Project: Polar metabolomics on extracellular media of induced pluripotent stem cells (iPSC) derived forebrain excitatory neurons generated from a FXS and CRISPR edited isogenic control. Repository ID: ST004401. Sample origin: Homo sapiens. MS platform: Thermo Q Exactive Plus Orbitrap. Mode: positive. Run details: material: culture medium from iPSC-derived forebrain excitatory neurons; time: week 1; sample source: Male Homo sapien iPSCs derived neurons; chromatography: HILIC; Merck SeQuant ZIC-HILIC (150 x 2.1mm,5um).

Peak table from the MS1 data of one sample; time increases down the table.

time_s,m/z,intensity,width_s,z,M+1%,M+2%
699,181.097,1.9e4,15,-,-,-
701,115.087,4.0e5,39,1,8,-
701,118.091,7.8e4,57,-,-,-
701,174.112,2.4e4,76,-,-,-
701,74.103,2.3e4,13,-,-,-
701,365.105,2.3e4,52,-,-,-
701,220.170,2.3e4,45,-,-,-
701,250.093,2.2e4,28,-,-,-
701,146.060,2.2e4,15,-,-,-
701,200.165,2.1e4,15,-,-,-
701,316.188,1.7e4,12,-,-,-
702,177.061,4.7e4,17,-,-,-
702,171.959,3.8e4,76,-,-,-
702,196.093,3.8e4,15,-,-,-
702,106.053,3.3e4,68,-,-,-
702,113.035,2.3e4,19,-,-,-
702,211.037,1.9e4,7,-,-,-
702,97.065,1.7e4,9,-,-,-
702,175.131,1.6e4,13,-,-,-
703,235.051,3.2e4,20,-,-,-
703,405.199,2.9e4,83,-,-,-
703,166.134,2.1e4,15,-,-,-
703,176.924,1.6e4,13,-,-,-
705,95.061,4.5e5,39,-,-,-
705,70.066,3.5e5,52,-,-,-
705,142.948,1.7e5,81,-,-,-
705,203.184,2.8e4,55,-,-,-
705,276.975,2.1e4,10,-,-,-
705,188.107,1.9e4,12,-,-,-
705,184.133,1.9e4,10,-,-,-
706,124.041,1.4e5,26,-,-,-
706,217.950,9.5e4,74,-,-,-
706,218.984,9.2e4,81,-,-,-
708,141.051,2.4e5,440,-,-,-
708,118.082,9.9e4,50,-,-,-
708,119.093,2.4e4,32,-,-,-
708,209.165,2.2e4,17,-,-,-
709,188.129,3.9e4,92,-,-,-
709,268.893,3.0e4,67,-,-,-
709,134.081,2.2e4,44,-,-,-
709,156.150,2.2e4,15,-,-,-
711,216.066,3.0e4,41,-,-,-
711,112.059,2.7e4,35,-,-,-
712,116.002,3.2e4,114,-,-,-
712,257.930,3.2e4,67,-,-,-
712,205.004,2.4e4,15,-,-,-
712,107.049,2.2e4,17,-,-,-
714,96.081,2.7e5,161,-,-,-
714,242.175,2.2e4,10,-,-,-
714,150.066,1.8e4,12,-,-,-
714,222.149,1.7e4,23,-,-,-
714,187.144,1.7e4,10,-,-,-
715,189.135,7.8e4,15,-,-,-
715,181.031,6.1e4,78,-,-,-
715,219.989,3.2e4,58,-,-,-
715,88.073,3.2e4,58,-,-,-
715,232.040,3.1e4,23,-,-,-
715,220.040,2.7e4,46,-,-,-
715,228.123,2.2e4,13,-,-,-
716,240.108,2.5e4,16,-,-,-
716,182.093,2.4e4,16,-,-,-
716,198.007,2.0e4,13,-,-,-
716,212.164,1.9e4,7,-,-,-
718,137.984,1.0e5,81,-,-,-
718,212.106,4.3e4,42,-,-,-
718,280.162,3.1e4,116,-,-,-
718,373.322,2.3e4,55,-,-,-
718,113.060,1.7e4,13,-,-,-
719,96.958,6.8e4,77,-,-,-
719,160.133,2.3e4,9,-,-,-
719,191.139,2.2e4,20,-,-,-
719,242.907,2.2e4,17,-,-,-
719,196.133,2.1e4,26,-,-,-
719,188.107,2.0e4,15,-,-,-
719,186.149,1.8e4,13,-,-,-
719,153.091,1.5e4,12,-,-,-
721,102.128,2.0e5,102,-,-,-
721,122.006,1.2e5,80,-,-,-
721,118.083,7.5e4,41,-,-,-
721,156.981,3.1e4,46,-,-,-
721,224.114,2.7e4,46,-,-,-
722,156.042,1.1e5,106,-,-,-
722,173.165,2.9e4,112,-,-,-
722,167.082,2.6e4,38,-,-,-
722,291.068,2.5e4,29,-,-,-
722,171.157,1.9e4,10,-,-,-
722,117.960,1.6e4,29,-,-,-
724,120.081,3.7e5,61,-,-,-
724,108.081,2.7e4,9,-,-,-
724,169.072,2.4e4,20,-,-,-
724,221.017,2.4e4,12,-,-,-
724,118.094,1.7e4,10,-,-,-
724,112.089,1.7e4,12,-,-,-
724,136.065,1.6e4,9,-,-,-
725,174.112,2.4e4,7,-,-,-
725,148.087,2.3e4,12,-,-,-
725,183.169,2.3e4,15,-,-,-
727,275.091,2.6e4,68,-,-,-
727,147.065,2.3e4,23,-,-,-
727,192.175,2.0e4,9,-,-,-
